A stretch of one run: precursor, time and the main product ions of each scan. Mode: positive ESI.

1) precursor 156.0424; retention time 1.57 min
# Mass | relative abundance
72.937 | 68
73.938 | 3
74.097 | 11
90.948 | 23
108.958 | 5
113.964 | 100
114.965 | 6
115.964 | 4
130.063 | 7
131.974 | 58
132.959 | 3
132.976 | 5
156.042 | 59

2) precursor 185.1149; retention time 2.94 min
# Mass | relative abundance
54.020 | 5
57.037 | 4
77.892 | 5
84.960 | 81
86.097 | 4
96.880 | 5
102.970 | 10
153.075 | 5
162.008 | 18
185.115 | 100

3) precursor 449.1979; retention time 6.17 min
# Mass | relative abundance
98.984 | 14
154.942 | 28
155.011 | 26
169.026 | 5
172.953 | 82
183.042 | 40
184.073 | 5
190.963 | 22
210.969 | 33
228.979 | 36
246.990 | 9
393.173 | 6
431.189 | 12
449.198 | 100

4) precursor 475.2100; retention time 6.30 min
# Mass | relative abundance
134.982 | 12
136.931 | 7
154.942 | 25
172.952 | 41
186.967 | 7
190.963 | 21
210.968 | 30
222.127 | 6
228.979 | 27
339.220 | 12
352.341 | 6
433.235 | 22
457.202 | 9
475.214 | 100

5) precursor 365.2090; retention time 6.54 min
# Mass | relative abundance
94.945 | 7
128.953 | 6
138.056 | 29
150.985 | 7
313.812 | 7
365.207 | 100

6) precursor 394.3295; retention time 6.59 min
# Mass | relative abundance
85.007 | 1
85.065 | 1
110.879 | 1
215.192 | 1
250.886 | 1
394.329 | 100

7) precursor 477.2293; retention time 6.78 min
# Mass | relative abundance
86.097 | 11
129.133 | 5
136.932 | 6
154.941 | 42
172.953 | 87
190.963 | 39
210.968 | 38
212.983 | 6
228.979 | 51
246.992 | 7
459.230 | 7
477.228 | 100

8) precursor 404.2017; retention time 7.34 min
# Mass | relative abundance
67.055 | 5
170.991 | 7
175.174 | 6
282.119 | 6
287.751 | 7
311.236 | 8
331.171 | 100
332.174 | 10
337.865 | 6
343.194 | 10

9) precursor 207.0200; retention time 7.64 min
# Mass | relative abundance
115.964 | 100
116.972 | 6
133.975 | 39
156.991 | 5
165.991 | 6
184.002 | 11

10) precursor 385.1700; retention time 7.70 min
# Mass | relative abundance
140.985 | 28
155.000 | 23
167.001 | 22
169.016 | 23
170.995 | 22
174.990 | 40
185.011 | 19
189.006 | 100
203.021 | 18
209.011 | 17
211.027 | 23
215.021 | 23
223.027 | 17
385.168 | 75

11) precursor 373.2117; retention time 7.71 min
# Mass | relative abundance
62.025 | 2
64.004 | 2
134.140 | 2
147.186 | 2
178.044 | 2
191.046 | 2
268.235 | 2
331.228 | 4
373.212 | 100

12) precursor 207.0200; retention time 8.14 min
# Mass | relative abundance
115.964 | 100
116.972 | 6
133.975 | 40
156.991 | 6
165.991 | 6
184.002 | 11

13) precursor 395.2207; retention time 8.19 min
# Mass | relative abundance
116.972 | 42
116.985 | 27
145.016 | 29
158.995 | 39
173.011 | 64
174.990 | 85
177.006 | 60
185.011 | 25
189.006 | 100
203.021 | 24
209.084 | 24
313.166 | 35
331.178 | 86
349.188 | 64

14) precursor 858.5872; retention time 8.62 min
# Mass | relative abundance
86.097 | 27
148.158 | 6
184.074 | 100
274.941 | 6
283.999 | 12
642.673 | 6

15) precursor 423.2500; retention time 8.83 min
# Mass | relative abundance
145.016 | 15
158.996 | 16
173.011 | 62
174.990 | 78
177.006 | 57
181.053 | 17
184.075 | 27
187.026 | 16
189.006 | 100
195.067 | 15
203.021 | 14
341.200 | 36
359.209 | 81
377.219 | 51

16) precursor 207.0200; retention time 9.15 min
# Mass | relative abundance
113.964 | 2
115.964 | 100
116.972 | 6
133.975 | 40
156.991 | 6
165.991 | 6
184.002 | 11

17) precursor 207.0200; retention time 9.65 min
# Mass | relative abundance
115.964 | 100
116.972 | 6
133.975 | 37
156.991 | 5
165.991 | 4
184.002 | 11

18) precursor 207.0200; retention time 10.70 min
# Mass | relative abundance
115.964 | 100
116.972 | 4
133.975 | 35
156.991 | 3
165.991 | 3
184.002 | 12

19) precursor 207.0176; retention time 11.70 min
# Mass | relative abundance
115.964 | 100
116.972 | 7
124.087 | 4
133.975 | 36
156.991 | 5
165.114 | 3
165.991 | 4
184.002 | 11

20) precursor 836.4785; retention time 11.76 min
# Mass | relative abundance
90.977 | 6
124.938 | 43
142.948 | 6
167.980 | 100
184.074 | 7
185.990 | 27
226.022 | 8
380.087 | 5
583.570 | 5
592.445 | 7
635.383 | 7
665.722 | 6
768.492 | 32
823.599 | 6

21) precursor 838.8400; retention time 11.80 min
# Mass | relative abundance
90.977 | 39
158.964 | 50
220.747 | 2
226.952 | 100
226.975 | 3
229.940 | 2
238.081 | 2
362.928 | 17
430.915 | 15
559.145 | 2
574.606 | 2

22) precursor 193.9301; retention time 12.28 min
# Mass | relative abundance
58.066 | 26
111.969 | 13
113.964 | 8
129.980 | 7
135.044 | 73
141.971 | 9
142.978 | 10
149.060 | 2
170.914 | 30
170.973 | 17
188.925 | 100
193.930 | 66

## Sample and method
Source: Mus musculus
MS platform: Q Exactive
Study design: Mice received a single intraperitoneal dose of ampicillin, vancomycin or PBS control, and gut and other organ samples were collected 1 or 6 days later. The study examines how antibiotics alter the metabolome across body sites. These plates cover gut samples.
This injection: extract: methanol-water (1:1); method: reverse phase C18, positive ESI, Q Exactive; material: esophagus
Data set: ABX 3D Mouse Plates 1-16
MassIVE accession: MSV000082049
